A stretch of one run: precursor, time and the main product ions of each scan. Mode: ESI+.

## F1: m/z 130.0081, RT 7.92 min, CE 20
> 78.9977 1356
> 88.9531 676
> 97.0081 10000
> 102.0134 330
> 120.0238 3555
> 130.0084 575

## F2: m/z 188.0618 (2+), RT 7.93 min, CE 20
> 57.0706 10000
> 137.0148 2335
> 163.9403 3145
> 165.0459 7910
> 174.0511 8970
> 219.0333 4102
> 231.9952 7749
> 250.0056 9634
> 255.0111 6763
> 273.0219 4497

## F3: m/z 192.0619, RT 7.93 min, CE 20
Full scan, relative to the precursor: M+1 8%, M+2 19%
> 105.9634 2408
> 110.0092 1752
> 128.0195 10000
> 146.0299 2272
> 149.9405 1128
> 149.9529 1638
> 151.0353 1281
> 167.9635 1351
> 167.9773 1963
> 168.9402 2338

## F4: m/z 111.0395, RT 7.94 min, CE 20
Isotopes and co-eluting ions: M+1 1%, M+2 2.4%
> 77.9994 795
> 87.0046 10000
> 88.0048 1277
> 96.0098 1960
> 97.0100 1016

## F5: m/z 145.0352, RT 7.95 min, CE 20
> 62.9298 666
> 103.9560 639
> 121.9664 10000
> 122.0195 1353

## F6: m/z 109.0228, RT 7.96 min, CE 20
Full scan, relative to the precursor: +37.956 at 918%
> 67.0550 2010
> 71.9246 693
> 80.0269 687
> 81.0703 872
> 85.0074 3076
> 86.0070 10000
> 95.0122 1000

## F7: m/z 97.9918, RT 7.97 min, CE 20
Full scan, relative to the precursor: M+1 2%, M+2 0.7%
> 56.9655 10000

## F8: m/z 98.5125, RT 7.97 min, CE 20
> 56.9655 10000

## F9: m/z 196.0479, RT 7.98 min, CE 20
> 57.0706 2249
> 109.1014 705
> 113.9639 10000
> 125.9644 900
> 131.9743 5149
> 149.9612 621
> 154.9667 619
> 154.9900 891
> 172.9774 2085
> 190.9880 432

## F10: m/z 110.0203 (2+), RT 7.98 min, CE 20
> 77.9994 723
> 86.0070 713
> 86.5060 315
> 87.0046 10000
> 96.0098 1887
> 98.5125 1334
> 113.9640 2600
> 131.9744 1279
> 219.2018 563

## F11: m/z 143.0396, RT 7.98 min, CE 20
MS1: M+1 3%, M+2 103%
> 72.9378 866
> 97.0080 679
> 102.0135 713
> 113.9640 2913
> 118.9676 1887
> 119.9879 704
> 120.0238 10000
> 131.9744 1378
> 137.9983 741
> 143.0395 635

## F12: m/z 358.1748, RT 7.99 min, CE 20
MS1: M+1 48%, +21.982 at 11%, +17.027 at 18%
> 65.0018 942
> 74.9602 980
> 178.0806 1125
> 179.0861 4067
> 190.8481 1154
> 219.0207 3286
> 219.0339 5352
> 220.8201 988
> 236.0854 10000
> 358.1745 1285

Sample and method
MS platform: Thermo Q Exactive HF hybrid Orbitrap
Study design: Particulate metabolites were measured in surface seawater near the Hawaiian coast during a volcanic eruption. Stations differ in impact from lava-driven upwelling, with one station inside a phytoplankton bloom and another oligotrophic. The study asks how community metabolism differs between them.
Run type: pooled QC
Run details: material: Phytoplankton
Project: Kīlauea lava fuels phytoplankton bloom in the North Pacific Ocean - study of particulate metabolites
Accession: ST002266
